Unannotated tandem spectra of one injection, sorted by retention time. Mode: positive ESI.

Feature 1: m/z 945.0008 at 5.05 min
        mz norm. int.
  136.0771        100
  346.1396         73
  864.8798         62
  289.1502         61
  944.9963         57
  169.0557         56
  601.2771         51
  659.2546         49
  592.7672         46
  793.6527         45
  838.6674         44
  888.7820         44
  120.0869         43
  346.9769         40
  836.7205         37
  711.3287         35
  442.2638         34
  399.1744         33
  383.2642         32
  569.3049         32
  760.6927         32
  938.3563         32
  742.3396         31
  240.0999         30
  732.2989         30
  385.2499         29
  879.0487         29
  943.1970         27

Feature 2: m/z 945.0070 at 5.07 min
        mz norm. int.
  945.0080        100
  487.3107         67
  788.8383         62
  799.1455         57
  818.6848         53
  342.2222         52
  775.6574         50
  366.1526         48
  322.0366         47
  810.3070         44
  853.1497         43
  838.6847         39
  863.6863         39
  297.1166         38
  827.1571         37
  653.3353         36
  815.6752         36
  855.7385         36
  859.6786         29
  800.7723         26
  858.7744         26
  880.6840         24
  431.2256         22
  832.2017         18

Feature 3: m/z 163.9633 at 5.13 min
        mz norm. int.
  133.9771        100
   97.9571         68
  115.9680         60
  142.9845         56
  137.0870         39
  116.9669         36
  117.9633         32
  126.0497         31
  117.9979         30
  135.1043         29
  148.9467         28
  124.9707         28
  145.9549         27
  120.9437         27
  105.0013         26
  138.0228         26
  149.1182         26
  104.0085         26
  134.9782         26
  163.9633         26
  117.9287         25
  143.9876         25
  122.0203         25
  123.0910         24
  142.0241         23
  106.9623         23
  105.0339         21
  134.9375         21

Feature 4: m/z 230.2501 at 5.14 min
        mz norm. int.
  200.9447        100
  119.9734         47
  174.9492         47
  154.9595         44
  182.9086         44
  203.9112         42
  100.9302         40
  185.9411         40
  136.9706         39
  157.9217         39
  168.9290         38
  118.9141         36
  125.9403         36
  178.9220         36
  182.9363         36
  194.9116         36
  212.9210         34
  133.0854         33
  193.0612         32
  134.9262         31
  105.9456         30
  116.9452         26
  183.0890         26
  196.9269         26
  213.9124         24
  187.0799         23
  150.9182         21
  134.0468         21

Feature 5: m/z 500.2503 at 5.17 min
        mz norm. int.
  409.1660        100
  370.3498         73
  345.1221         64
  459.5476         62
  378.8219         61
  441.4982         57
  444.8457         52
  178.1144         51
  482.1097         51
  230.1579         50
  410.1780         48
  381.8511         47
  312.1493         46
  357.8713         46
  429.8380         45
  377.8946         44
  374.8560         42
  416.8643         42
  431.8416         40
  418.8796         38
  105.0686         36
  441.2987         36
  288.9202         36
  396.8398         36
  226.9506         35
  277.0159         35
  497.3391         35
  304.1942         34

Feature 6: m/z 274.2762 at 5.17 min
        mz norm. int.
  134.9435        100
  116.9332         79
  210.9594         73
  158.9270         68
  260.9102         58
  251.9070         57
  189.9353         57
  158.9989         54
  184.0705         54
  204.9238         54
  152.9484         53
  164.9510         52
  176.8986         52
  179.1118         52
  218.9541         52
   99.9867         51
  197.0191         47
  211.9086         47
  182.9382         46
  180.9463         45
  212.1231         45
  260.0759         43
  105.0696         43
  234.9501         43
  106.0849         42
  194.9489         41
  196.9408         40
  198.9373         40

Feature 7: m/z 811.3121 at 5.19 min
        mz norm. int.
  425.1372        100
  426.1410         25
  203.1077         13
  611.4361         13
  607.2701         12
  705.7029         11
  527.2233         11
  591.9050         11
  427.1511         11
  699.2307         11
  550.7211         11
  533.2910         10
  425.2004          9
  604.7323          9
  762.3898          9
  427.1931          9
  604.2576          9
  276.0992          9
  391.1671          9
  203.0765          8
  428.1382          8
  635.7726          8
  201.1271          8
  596.2999          8
  426.2106          8
  260.1361          8
  639.7129          8
  703.8801          8

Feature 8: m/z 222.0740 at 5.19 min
        mz norm. int.
  134.9417        100
  158.9688         89
  176.9819         87
  140.9636         70
  161.0978         60
  160.9750         44
  162.0956         44
  121.0663         41
  116.9840         41
  137.0637         41
  187.9656         41
  133.1027         40
  143.9470         40
  194.9962         40
  144.0004         39
  162.9766         39
  181.9919         38
  122.9500         38
  152.9542         36
  160.0900         36
  119.9581         36
  209.0156         36
  146.0728         35
  170.0145         35
  193.9499         34
  125.9849         34
  180.0212         34
  180.9481         33

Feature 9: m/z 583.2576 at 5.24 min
        mz norm. int.
  583.2521        100
  343.1265         41
  138.0558         36
  328.1259         36
  252.1331         34
  424.7286         33
  251.1119         33
  568.2417         31
  387.8676         30
  424.8307         30
  435.5095         30
  177.1118         29
  402.1687         28
  545.7816         27
  547.2425         27
  370.8938         27
  380.8679         27
  385.8439         27
  505.2135         26
  133.0831         26
  461.8715         26
  361.8997         25
  311.1094         24
  566.2324         24
  344.1382         24
  342.3658         23
  445.0095         23
  579.6848         23

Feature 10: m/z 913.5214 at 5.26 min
        mz norm. int.
  441.3722        100
  600.3990         62
  423.3621         60
  107.9709         52
  768.6782         51
  221.1891         50
  243.1347         49
  424.3760         48
  243.2154         47
  313.2755         44
  457.2424         43
  145.0499         41
  830.9277         41
  421.3516         40
  384.3442         39
  445.2698         39
  196.9520         38
  244.1350         38
  696.3865         38
  285.1471         38
  763.7477         38
  171.0645         37
  273.2197         37
  459.3855         37
  205.1550         36
  230.2062         36
  599.3882         35
  279.1167         34

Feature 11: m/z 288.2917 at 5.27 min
        mz norm. int.
  106.0857        100
  288.2937         46
  156.9054         32
  163.9149         30
  228.9277         27
  179.9198         26
  222.9240         26
   88.0774         25
  134.9771         24
  250.9074         24
  234.9422         23
  166.8685         23
  200.9465         23
  245.1093         23
  135.0824         22
  227.1545         22
  218.9188         22
  114.9160         21
  202.9093         21
  270.2704         21
  211.0606         21
  211.8681         21
  244.9161         20
  253.9322         20
  255.0923         20
  196.9772         19
  218.9394         19
  284.9287         19

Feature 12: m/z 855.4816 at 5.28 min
        mz norm. int.
  437.1977        100
  438.2011         50
  439.1987         28
  486.2700         23
  760.1055         18
  853.8126         18
  226.1208         16
  147.1113         16
  438.2303         16
  753.6666         15
  348.2014         14
  456.2046         14
  117.0895         13
  249.1640         13
  692.7936         13
  514.2665         13
  748.7137         13
  766.7261         12
  185.0899         11
  641.2289         11
  649.0641         11
  712.7148         11
  703.2413         10
  754.7050         10
  794.8642         10
  696.7700          9
  772.7225          9
  250.1671          9

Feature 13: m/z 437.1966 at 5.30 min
        mz norm. int.
  437.1968        100
  319.9009         26
  387.1742         19
  309.2167         18
  313.3319         18
  230.9345         17
  256.1423         17
  298.9169         17
  225.1104         16
  238.9203         16
  362.8582         16
  328.3639         16
  305.2330         16
  294.9559         15
  357.8675         15
  195.9673         15
  113.0716         14
  284.8582         14
  328.9087         14
  402.2340         14
  341.8688         14
  364.3307         14
  435.2354         13
  324.1257         13
  314.9192         13
  350.8692         13
  266.8653         13
  268.9632         13

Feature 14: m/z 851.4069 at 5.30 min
        mz norm. int.
  437.1962        100
  249.1640         22
  119.0878         20
  431.6844         17
  438.1974         17
  298.1570         16
  216.1537         16
  780.6595         16
  163.0522         15
  337.6794         15
  229.1656         15
  247.1418         15
  642.3431         15
  723.1452         15
  240.1369         14
  426.3215         14
  651.2513         14
  696.7542         14
  728.7541         14
  614.7723         13
  159.0993         12
  772.6395         12
  778.6478         12
  781.3158         12
  744.7328         12
  455.1892         11
  610.1819         11
  451.7479         11

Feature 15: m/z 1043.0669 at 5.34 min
        mz norm. int.
  943.9983        100
  929.3431         53
  954.6982         47
  944.6155         44
  944.9887         43
  930.0228         41
  915.6520         41
  943.0955         36
  328.9809         35
  882.7228         35
  945.9862         35
  453.1915         32
  453.1237         31
  122.0576         28
  908.6615         28
  927.5845         25
  950.6133         18
  984.0871         16
  917.6584         15
  957.9047         14
  932.7803         12
  985.9235          9
  839.6763          8

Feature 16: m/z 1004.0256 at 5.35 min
        mz norm. int.
  943.9937        100
  300.1880         51
  136.0776         41
  217.1233         41
  780.1813         41
  801.6454         34
  893.1008         34
  944.9962         33
  168.0713         32
  804.7081         31
  226.1089         30
  856.6644         30
  868.8174         30
  828.3997         29
  854.5687         29
  743.7013         28
  790.4545         28
  770.1356         27
  869.6096         27
  896.6312         26
  887.1512         25
  837.0889         24
  945.4354         21
  928.6516         20
  946.0168         14
  812.5009         13
  834.1089         13
  950.2329          8

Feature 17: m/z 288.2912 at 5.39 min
        mz norm. int.
  288.2919        100
  134.9424         37
  271.9153         36
  106.0873         32
  100.9902         30
  203.9140         29
  102.0912         28
  140.9588         28
  178.9254         28
  201.0536         28
  115.0547         27
  230.8982         27
  243.9204         27
  246.1167         27
  247.1074         27
  161.0508         27
  194.9740         26
  246.8854         25
  270.2757         25
  118.9163         25
  149.0342         25
  260.9199         25
  180.9597         25
  180.8962         24
  227.9501         24
  252.8974         24
  115.9594         24
  205.9026         24

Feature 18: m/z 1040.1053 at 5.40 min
        mz norm. int.
  229.1597        100
  919.6068         75
  943.9915         67
  203.1021         48
  921.6962         46
  929.2097         42
  945.0292         39
  981.5727         38
  261.1643         37
  809.9388         36
  233.1142         33
  204.0789         30
  653.3302         26
  470.2409         25
  967.6183         25
  941.1139         21
  960.5860         21
  940.2288         16
  263.1525         13
  230.1458         10
  794.2247          5

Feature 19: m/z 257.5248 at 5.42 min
        mz norm. int.
  236.9503        100
  132.0320         53
  110.9773         50
  234.9410         47
  107.0826         43
  130.9919         42
  218.9398         32
  235.9465         31
  252.9543         29
  164.9331         28
  200.9305         28
  230.9393         26
  124.0313         23
  143.0411         23
  157.0376         23
  186.9220         23
  134.0399         22
  158.9237         22
  173.9320         22
  241.9754         22
  114.0242         22
  144.0473         21
  184.9654         21
  105.0707         20
  112.0138         20
  212.9215         20
  221.9356         20
  222.9389         20

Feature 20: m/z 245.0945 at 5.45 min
        mz norm. int.
  239.9334        100
  185.9003         68
  120.1042         66
  209.9287         62
  133.0992         59
  191.0395         59
  114.0365         58
  107.0835         55
  154.0442         54
   97.9868         52
  195.9088         52
  221.9267         52
  133.0808         51
  152.9469         51
  164.9255         51
  155.9173         48
  212.9209         48
  119.0835         47
  135.0797         47
  214.9353         47
  230.9617         46
  119.9581         44
  165.0579         42
  115.0760         41
  173.0564         40
  167.0022         38
   98.9862         37
  108.9991         35

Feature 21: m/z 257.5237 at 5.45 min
        mz norm. int.
  133.0661        100
  135.0799         94
  236.9494         71
  101.9505         66
  107.0856         65
  234.9437         50
  158.9275         48
  200.9263         44
  224.0725         42
  194.9156         41
  166.9328         39
  120.9936         38
  105.0681         37
  121.0987         37
  241.0229         37
  207.9294         36
  232.9198         36
  218.9366         35
  252.9537         35
  203.9396         34
   98.9743         34
  170.0171         34
  187.9274         34
  198.9169         34
  111.0805         33
  187.0717         33
  205.0154         33
  220.9583         32

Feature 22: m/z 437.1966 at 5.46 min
        mz norm. int.
  437.1938        100
  303.1190         13
  304.1365          8
  321.8839          8
  321.4012          8
  365.2049          8
  399.3653          7
  369.9209          7
  282.8665          7
  272.8876          7
  407.8656          7
  207.1037          7
  322.3760          6
  378.9051          6
  229.0843          6
  264.8534          6
  204.9299          6
  343.8957          6
  356.8856          6
  367.7118          6
  378.8082          6
   93.0352          6
  359.3826          6
  399.8507          6
  358.8735          5
  384.8867          5
  251.9078          5
  300.8849          5

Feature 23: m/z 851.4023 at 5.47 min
        mz norm. int.
  437.1930        100
  438.2012         29
  314.1850         24
  637.8719         23
  726.3331         22
  407.0742         19
  707.3110         19
  743.6741         19
  171.1505         18
  463.2840         18
  842.7934         18
  483.7980         18
  448.7117         17
  477.2279         16
  500.2238         16
  762.7360         16
  807.9803         15
  198.0876         15
  728.7595         14
  640.4077         14
  771.8542         14
  748.7137         14
  834.2009         14
  439.2137         13
  710.2039         13
  737.4459         13
  419.2381         12
  245.1871         12

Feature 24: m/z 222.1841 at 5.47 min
        mz norm. int.
  134.9418        100
  140.9592         70
  158.9718         68
  122.9490         63
  116.9334         63
  170.9621         62
  164.9229         41
  193.9499         41
  136.9542         38
  141.9575         38
  144.9636         38
   99.9946         37
  194.9184         37
  104.9993         35
  200.9550         34
  182.9113         34
  152.9556         33
  194.9934         32
  176.9814         30
  178.0533         30
  101.9485         29
  201.0792         29
  113.1393         26
  117.9265         26
  133.9040         26
  150.9549         26
  195.9116         26
  154.9124         24

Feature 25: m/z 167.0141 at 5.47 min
        mz norm. int.
  142.9816        100
  153.9627         93
  135.0973         88
  100.9882         85
  121.9653         81
  125.9858         79
  136.0892         76
   84.9601         75
  149.1217         73
  145.9934         72
  162.9811         72
  101.0042         69
  152.9531         69
  122.9365         60
  133.9823         60
  110.9820         59
  124.0157         56
  121.0987         47
  115.9637         23

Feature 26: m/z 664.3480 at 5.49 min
        mz norm. int.
  187.1448        100
  215.1401         32
  101.0715         31
  562.7613         26
  519.3110         25
  488.8144         25
  296.1226         24
  598.7469         24
  478.7857         23
  567.2175         22
  386.2036         22
  187.0717         21
  594.8235         21
  542.2491         21
  535.8126         21
  557.2322         21
  602.7762         21
  515.4451         20
  343.1975         19
  344.2021         19
  542.3140         19
  475.8160         19
  506.9273         19
  546.3071         19
  301.1231         18
  464.2355         18
  538.2847         18
  612.2139         18

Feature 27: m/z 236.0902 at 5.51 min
        mz norm. int.
  135.0765        100
  184.9708         73
  152.9519         70
  216.9591         68
  127.0707         62
  173.9110         60
  182.9059         60
   98.9743         56
  200.9471         56
  135.9685         56
  141.0392         56
  182.9409         54
  132.0977         53
  210.9999         53
  191.9180         52
  209.9489         52
  176.9661         51
  160.9851         50
  192.0752         50
  115.0547         50
  119.9581         50
  171.0437         49
  196.9241         49
  133.0648         48
  147.0413         48
  154.9595         48
  135.0094         47
  166.0802         47

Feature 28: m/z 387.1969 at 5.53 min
        mz norm. int.
  175.0164        100
  331.1313         22
  227.0493         15
  231.0811         14
  275.0701         13
  176.0181          7
  332.1353          5
  193.0262          5

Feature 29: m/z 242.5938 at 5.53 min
        mz norm. int.
  118.9185        100
  147.1193         79
  236.9851         76
  199.9995         68
  135.9453         63
  154.9372         62
  169.0816         62
  165.9571         59
  160.9952         58
  180.9276         58
  230.9351         58
  187.0826         56
  136.9338         55
  145.0043         55
  175.9113         55
  219.0955         50
  236.9525         50
   96.0910         48
  179.0000         48
  198.9288         48
  212.9615         48
  209.0329         47
  201.0566         46
  230.9745         46
  111.0742         42
  162.0044         42
  163.1463         42
  185.9058         42

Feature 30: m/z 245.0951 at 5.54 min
        mz norm. int.
  135.0824        100
  221.9238         52
  200.9437         52
  213.7756         50
  169.0498         48
  230.9345         47
  107.0876         33
  124.0401         32
  163.0141         32
  105.0732         29
  154.0961         29
  191.9263         27
  154.0788         26
  212.9209         26
  203.9112         25
  215.0374         24
   98.9771         24
  128.9871         24
  136.0869         24
  154.0144         24
  177.0906         24
  116.0045         23
  156.2057         23
  196.0704         23
  215.9518         23
  185.9411         23
  115.0632         22
  169.1204         22

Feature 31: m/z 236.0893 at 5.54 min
        mz norm. int.
  200.9465        100
  107.0856         85
  133.0694         71
  190.9158         58
  191.9448         58
  201.9490         54
  147.1210         53
  149.0391         52
  184.9383         52
  140.9853         47
  154.9496         46
  223.9444         46
  196.2237         45
  143.0387         45
  154.9298         45
  135.0836         44
  182.9328         44
  218.9435         44
  111.0176         43
  195.9088         43
  216.9181         43
   98.9743         42
  149.0609         42
  110.9778         42
  148.1148         42
  169.0506         42
  174.9676         42
  216.9386         42

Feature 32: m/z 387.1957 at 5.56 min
        mz norm. int.
  175.0168        100
  331.1293         42
  294.9099         39
  232.0865         36
  288.8931         36
  156.0067         32
  336.8790         31
  384.8789         31
  105.0747         31
  226.9506         31
  231.9337         30
  304.9132         30
  360.8556         29
  305.9566         29
  332.1398         29
  231.1190         27
  272.8613         27
  299.9087         27
  300.8814         27
  250.9358         27
  251.1155         26
  185.0547         26
  211.9810         26
  124.9928         25
  101.0622         24
  188.9191         24
  367.1281         24
  214.9178         24

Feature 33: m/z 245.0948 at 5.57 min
        mz norm. int.
  107.0850        100
  135.0809         96
  140.9856         58
  110.9747         51
   98.9743         45
  178.0593         34
  173.0128         25
  123.0381         22
  169.0504         21
  163.1107         20
  143.0363         20
  107.1044         19
  131.0225         19
  149.0682         19
  111.0176         19
  131.0027         19
  141.0363         18
  185.0142         18
  133.0681         18
  203.1389         18
  105.0299         18
  146.9931         18
  160.0522         18
  161.0180         18
  108.0883         18
  128.9893         18
  150.9598         18
  222.9189         18

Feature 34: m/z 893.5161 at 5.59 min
        mz norm. int.
  229.1563        100
  437.2025         38
  585.3267         30
  640.3725         29
  527.2964         28
  590.8596         25
  547.3589         24
  342.2406         24
  389.1818         23
  541.3503         23
  703.3944         23
  434.1955         22
  367.1472         22
  483.2028         21
  759.1456         21
  868.5273         21
  456.2701         21
  366.1373         20
  699.4085         20
  785.4155         20
  500.2994         20
  826.6649         20
  479.1864         19
  648.7803         19
  792.4645         19
  307.0995         19
  583.3514         18
  235.1515         17

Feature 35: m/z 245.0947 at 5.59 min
        mz norm. int.
  135.0813        100
  107.0847         85
  110.9750         56
  140.9873         38
   98.9776         23
  163.0548         22
  155.0009         21
  169.0530         20
  140.0328         19
  123.0389         19
  185.0128         19
  156.0425         19
  173.0129         19
  105.0714         18
  119.0855         18
  152.9839         18
  136.9899         17
  206.8804         17
  231.9367         15
  124.9915         15
  133.0408         15
  131.0248         14
  158.9982         14
  209.0520         14
  191.0392         13
  183.9544         13
  122.0203         12
   91.0518         12

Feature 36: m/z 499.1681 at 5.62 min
        mz norm. int.
  437.1959        100
  453.1602         71
  185.0146         68
  143.0017         62
  365.0937         60
  124.9911         51
  277.0768         47
  472.1795         38
  438.1972         35
  471.1682         33
  203.0244         32
  278.0849         30
  233.0499         29
  247.0616         25
  259.0634         25
  265.0754         24
  283.0865         22
  454.1573         22
  337.0947         22
  269.0760         21
  110.0697         21
  119.0882         20
   98.9759         20
  499.1685         19
  489.1823         19
  234.0528         18
  295.0819         18
  252.0611         17

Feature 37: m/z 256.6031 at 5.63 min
        mz norm. int.
  135.0810        100
  234.9405         47
  169.0480         36
   98.9768         30
  107.0859         30
  116.9883         27
  156.0440         25
  230.9315         24
  236.9477         24
  160.0518         21
  136.9895         20
  178.0613         18
   97.9963         17
  133.0654         17
  140.0600         17
  156.9578         17
  163.9327         16
  187.0717         16
  216.9491         16
  252.9671         16
  142.9792         16
  154.9991         16
  161.0937         16
  193.0723         16
  232.9283         16
  143.0411         15
  111.0847         15
  140.9210         15

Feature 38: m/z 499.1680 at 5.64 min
        mz norm. int.
  437.1972        100
  438.1938         69
  471.1614         61
  185.0125         60
  124.9919         42
  289.0801         39
  259.0655         35
  173.0119         34
  277.0739         33
  453.1544         32
  233.0459         29
  203.0180         29
  307.0807         26
  499.1631         25
  389.8535         24
  426.2763         23
  152.9869         22
  161.0152         21
  247.9623         21
  243.0695         21
  365.0904         21
  454.1594         21
  223.0696         20
  405.1651         20
  295.0865         20
   98.9758         19
  318.8552         19
  424.2243         19

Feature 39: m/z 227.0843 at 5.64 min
        mz norm. int.
  200.9437        100
  107.0864         97
  191.9392         94
  135.0822         92
  143.9990         89
  168.9548         77
  171.9690         72
  170.9482         64
  185.1982         60
  135.0349         58
   91.0571         55
  184.9745         53
  131.0015         52
  134.9496         51
  177.0588         51
  165.1223         50
  173.9307         48
  105.0666         47
  127.0124         47
  181.0775         47
  176.9582         46
  124.0357         45
  150.9622         45
  158.9738         45
  108.0930         44
  104.0633         43
  141.9838         43
  190.9378         42

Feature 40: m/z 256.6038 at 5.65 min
        mz norm. int.
  135.0804        100
  216.9298         59
  158.0142         47
  107.0854         40
  234.9395         32
  124.9894         29
  192.0063         28
  190.9295         27
  143.9948         25
  194.0275         25
  140.9092         25
  169.0519         25
  221.9267         25
  158.9789         24
  200.9212         24
  209.0107         23
  235.0660         23
  140.9612         23
  225.0300         23
   97.9730         22
  138.0394         22
  161.0110         22
  124.0401         22
  147.1161         21
  159.0000         21
  119.0886         21
  134.0376         21
  117.0766         20

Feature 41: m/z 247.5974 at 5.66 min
        mz norm. int.
  135.0808        100
  107.0860         63
  110.9748         36
  119.0856         34
   98.9774         32
  108.0893         31
  136.0884         29
  124.9921         24
  155.0032         21
  162.9440         20
  156.0461         19
  136.9923         18
  194.9100         17
  133.0648         17
  133.0441         17
  177.0148         16
  134.0330         15
  140.9834         14
  129.0413         14
  169.0532         14
  108.9949         13
  125.0254         12
   96.0231         12
  134.0952         12
  143.0379         12
  123.0447         11
  144.9804         11
  115.0376         11

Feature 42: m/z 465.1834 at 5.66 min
        mz norm. int.
  166.0374        100
  377.0856         55
  184.0763         54
  233.0725         51
  331.1340         48
  388.9016         43
  387.2023         42
  370.8842         41
  278.0039         40
  129.0164         38
  231.0730         37
  268.3043         36
  333.8394         36
  228.9457         36
  264.9538         35
  153.0282         35
  284.8784         34
  219.9979         34
  175.0493         33
  432.5160         33
  235.0813         33
  185.0249         32
  279.9485         32
  434.1641         32
  324.2834         32
  324.8284         32
  371.9179         31
  276.1025         30

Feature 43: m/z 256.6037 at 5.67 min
        mz norm. int.
  135.0800        100
  107.0872         80
  140.9848         58
  169.0521         41
  147.0413         33
  105.0693         32
  234.9376         31
  136.9892         30
  110.9749         29
  191.0450         26
  235.9364         24
  133.0625         24
  132.0016         23
  176.0592         23
  225.0198         23
  143.0361         22
  219.9211         22
  225.9263         20
  126.9720         20
  163.0472         20
  119.0865         20
  142.9435         20
  253.0177         20
  178.0613         19
  114.9501         19
  187.1044         19
   98.9752         19
  102.9517         19

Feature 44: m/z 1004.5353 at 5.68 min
        mz norm. int.
  414.1716        100
  283.1289         68
  513.2396         46
  437.1876         33
  295.1099         32
  795.4030         24
  415.1726         24
  458.2771         24
  943.9896         24
  267.1212         22
  834.6263         22
  645.2795         21
  344.1947         20
  415.1985         20
  985.6048         20
  740.0206         19
  495.2243         18
  902.3135         18
  945.0329         18
  284.1398         18
  920.0173         18
  343.1875         17
  515.2672         17
  701.3087         17
  590.1680         16
  868.1899         16
  515.2328         15
  906.4551         15

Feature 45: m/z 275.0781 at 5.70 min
        mz norm. int.
  135.0822        100
  162.9361         50
  169.0522         44
  252.9227         32
  249.0258         28
  212.9213         27
  223.0221         27
  231.9427         27
  185.0151         25
  161.9639         24
  114.0323         23
  234.9519         23
  198.9349         22
  128.9825         21
  134.0238         21
  224.9134         21
  251.9425         21
  259.9660         21
  214.0870         20
  238.9141         20
  178.0586         20
  261.9271         20
  137.9529         20
  267.1645         20
  110.9736         19
  253.0874         19
  140.9866         19
  180.9474         19

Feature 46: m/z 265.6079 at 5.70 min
        mz norm. int.
  135.0806        100
  169.0547         60
  147.0365         38
  140.9863         32
  228.9216         32
  110.9746         30
  231.9373         26
  170.0509         23
  133.0418         23
  140.0435         22
   98.9763         22
  172.0682         22
  159.0075         21
  107.0864         20
  134.0330         20
  152.0892         20
  111.9822         19
  152.9962         19
  239.9334         19
  145.0427         19
  156.0430         19
  227.0795         19
  237.9461         19
  108.0992         18
   91.0552         18
  160.0501         18
  200.9240         17
  144.9373         17

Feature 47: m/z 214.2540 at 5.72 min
        mz norm. int.
  115.9702        100
  116.9624         68
  155.9198         65
  106.9518         62
  178.9467         62
  191.9429         62
   88.9491         60
  163.9608         57
  139.9635         54
  100.9362         53
  201.9352         53
  142.9840         52
  184.0705         52
  118.9228         51
  183.0351         49
  142.9673         46
  136.9403         46
  134.9424         38
  193.9416         38
  138.9505         38
  204.8986         37
  125.9872         36
  170.9656         35
  156.9643         34
  176.9794         27
  133.9846         14

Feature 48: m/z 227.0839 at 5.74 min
        mz norm. int.
  107.0849        100
  135.0793         96
  164.9255         88
  200.9465         81
  184.9681         78
  165.9853         66
  142.0483         62
  165.9366         59
   87.0197         57
  147.9671         57
  196.9436         55
  139.0209         55
  146.9135         55
  176.9847         55
  138.9575         54
  166.9585         53
  177.9179         53
   98.9745         51
  102.9658         50
  181.9919         50
  224.9074         50
  101.9483         49
  185.0113         48
  141.0439         47
  191.9401         47
  192.9423         46
  114.9565         45
  132.9706         45

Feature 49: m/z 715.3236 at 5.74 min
        mz norm. int.
  525.7985        100
  715.3270         92
  378.2816         88
  571.4533         85
  618.7709         75
  571.7816         73
  432.2015         70
  557.5000         70
  404.2162         66
  496.2479         66
  583.7360         66
  341.1517         64
  553.5129         64
  337.0836         63
  356.0627         63
  284.1331         61
  559.8144         61
  599.7603         61
  100.0743         60
  405.8785         59
  273.1046         57
  510.7567         57
  669.1126         56
  255.1033         55
  634.8245         55
  602.7909         54
  437.1909         53
  653.0912         53

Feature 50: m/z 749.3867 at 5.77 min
        mz norm. int.
  249.1615        100
  277.1575         84
  437.1932         46
  136.0739         24
  278.1566         23
  348.1922         19
  250.1640         18
  249.1923         17
  439.1988         14
  517.1047         14
  672.7159         14
  626.8069         14
  519.7919         12
  638.9128         12
  653.9103         12
  510.7612         12
  440.2863         12
  742.2908         12
  184.0867         12
  641.7784         12
  662.3293         12
  706.4380         11
  517.1862         11
  280.2250         11
  349.1950         11
  405.2372         11
  551.1509         11
  687.0121         11

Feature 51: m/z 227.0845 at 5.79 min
        mz norm. int.
  107.0860        100
  135.0809         99
  169.0522         53
  105.0699         45
   98.9764         35
  136.9917         35
  155.0015         31
  111.0197         29
  128.9857         29
  119.0867         27
  136.0857         25
  108.0895         24
  110.9773         23
  147.0486         23
   91.0537         23
  112.9912         23
  142.0455         19
  140.9880         18
  162.9964         16
  114.0301         16
  198.9260         16
  104.0572         15
  141.0345         15
  161.0129         15
  178.0613         15
  132.0429         15
  143.0009         15
  117.9892         15

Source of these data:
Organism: Homo sapiens
Instrument: maXis
Sample: material: sputum; method: Bruker maXis qTOF, positive mode, LC-MS/MS; extract: ethyl acetate then methanol; clinical group: cystic fibrosis
Dataset: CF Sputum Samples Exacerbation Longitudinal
